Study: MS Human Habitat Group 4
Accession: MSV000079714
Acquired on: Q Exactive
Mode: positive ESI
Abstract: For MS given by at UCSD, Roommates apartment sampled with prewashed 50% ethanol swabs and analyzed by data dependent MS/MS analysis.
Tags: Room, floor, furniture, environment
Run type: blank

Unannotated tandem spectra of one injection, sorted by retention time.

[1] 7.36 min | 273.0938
mz  Height %
273.094  100
165.008  58
174.009  57
167.007  22
176.007  20
146.998  19
232.069  18
148.998  11
150.104  10
90.056  10
110.073  8
203.144  5
166.013  3
233.078  3

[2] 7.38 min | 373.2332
mz  Height %
327.227  100
90.977  75
328.230  32
373.239  25
329.248  6
87.093  5
287.011  4
178.213  4
91.058  4
112.088  4
76.892  3

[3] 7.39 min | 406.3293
mz  Height %
406.329  100
360.323  79
361.326  23
89.061  4
135.118  4
255.062  4
151.099  3
85.077  3
95.086  3
91.928  3
184.891  3
143.133  3
79.105  3

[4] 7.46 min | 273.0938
mz  Height %
273.094  100
174.009  84
165.008  74
176.007  37
167.006  36
146.998  29
148.996  14
232.069  13
175.007  11
150.104  9
233.080  7
230.144  6
90.056  6
112.088  3

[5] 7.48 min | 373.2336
mz  Height %
90.977  100
327.227  90
328.236  36
373.239  31
92.877  5
321.325  4
181.009  4
123.965  3
95.876  3

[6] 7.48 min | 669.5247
mz  Height %
669.523  100
507.416  92
339.227  71
508.418  47
340.230  25
248.885  13
229.004  9
509.419  7
652.523  6
651.528  5
213.009  5
415.230  5
653.503  5
583.418  4

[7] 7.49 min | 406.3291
mz  Height %
406.329  100
360.323  74
361.333  17
390.954  5
389.122  5
109.103  5
264.786  4
112.088  4
111.093  4
89.061  4
75.098  4
255.065  4
402.291  3
182.158  3

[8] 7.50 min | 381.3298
mz  Height %
381.329  100
129.048  15
145.043  14
315.196  8
363.323  6
364.323  3
214.256  2
365.305  2
366.307  2
347.290  2
131.029  2
85.077  1
267.196  1
141.174  1

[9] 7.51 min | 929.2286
mz  Height %
929.225  100
91.058  28
357.068  13
301.059  9
361.029  8
287.008  7
167.058  7
355.071  6
300.067  6
356.077  5
285.014  5
358.075  5
93.055  5
299.067  5

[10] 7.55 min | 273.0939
mz  Height %
273.094  100
174.009  50
165.008  41
176.007  20
167.009  20
146.998  14
232.070  10
148.998  7
110.073  7
150.104  7
233.079  6
109.077  5
112.088  4
175.005  3

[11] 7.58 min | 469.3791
mz  Height %
469.379  100
287.179  16
90.978  12
149.024  6
95.088  4
230.878  4
128.955  4
129.990  4
162.933  3

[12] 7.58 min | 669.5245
mz  Height %
669.523  100
507.415  94
339.227  91
508.419  43
340.230  24
229.001  17
653.494  12
651.524  9
583.426  8
214.989  7
247.014  7
339.189  7
654.498  6
509.427  6

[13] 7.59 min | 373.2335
mz  Height %
327.227  100
90.977  88
328.230  34
373.236  34
329.245  4
326.349  4
311.237  4
283.996  3
250.313  3
83.061  3
90.940  3
95.087  3
112.089  3

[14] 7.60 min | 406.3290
mz  Height %
406.329  100
360.323  88
361.333  20
203.069  8
110.073  5
381.398  4
90.978  4
171.920  4
184.982  4

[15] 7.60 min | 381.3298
mz  Height %
381.329  100
145.043  19
129.048  12
315.195  5
363.324  5
365.302  3
214.254  2
341.176  1
255.061  1
273.054  1
347.288  1
90.978  1
85.077  1

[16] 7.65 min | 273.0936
mz  Height %
273.094  100
174.008  41
165.008  40
176.007  20
167.007  18
146.998  15
110.073  9
233.079  8
148.998  8
150.104  7
232.073  7
90.056  6
175.005  5
112.088  2

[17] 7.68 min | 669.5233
mz  Height %
669.523  100
507.416  85
339.228  79
508.418  39
340.230  19
229.002  16
509.418  11
653.512  9
651.511  9
583.425  8
214.989  7
247.016  6
652.526  6
654.507  6

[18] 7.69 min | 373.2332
mz  Height %
327.227  100
90.977  81
373.236  32
328.231  26
158.965  4
329.249  3
170.965  3
85.077  3
359.930  2
340.983  2
326.345  2
76.936  2
95.112  2

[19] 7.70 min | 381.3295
mz  Height %
381.329  100
129.048  14
145.045  14
363.318  7
315.192  6
365.302  2
347.292  2
131.028  1
364.323  1
214.256  1
90.978  1
107.968  1
366.308  1
245.115  1

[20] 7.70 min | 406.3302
mz  Height %
406.330  100
360.323  72
361.333  16
135.004  9
203.067  5
367.204  5
85.077  4
194.916  4
176.165  4
89.061  4
103.093  4
117.073  3
86.057  3

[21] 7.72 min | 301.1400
mz  Height %
80.948  100
90.978  63
107.968  34
164.922  17
151.099  15
167.008  14
273.142  13
112.089  12
153.045  9

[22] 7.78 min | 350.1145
mz  Height %
268.061  100
309.088  40
270.059  33
311.086  14
269.065  14
227.035  8
310.095  6
229.014  6
228.019  5
159.969  2
251.035  2

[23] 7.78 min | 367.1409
mz  Height %
268.061  100
309.088  85
311.086  31
270.059  30
310.091  15
269.065  14
227.035  9
244.061  7
338.803  7
138.993  6
340.800  6
90.977  5
228.019  4
317.873  3
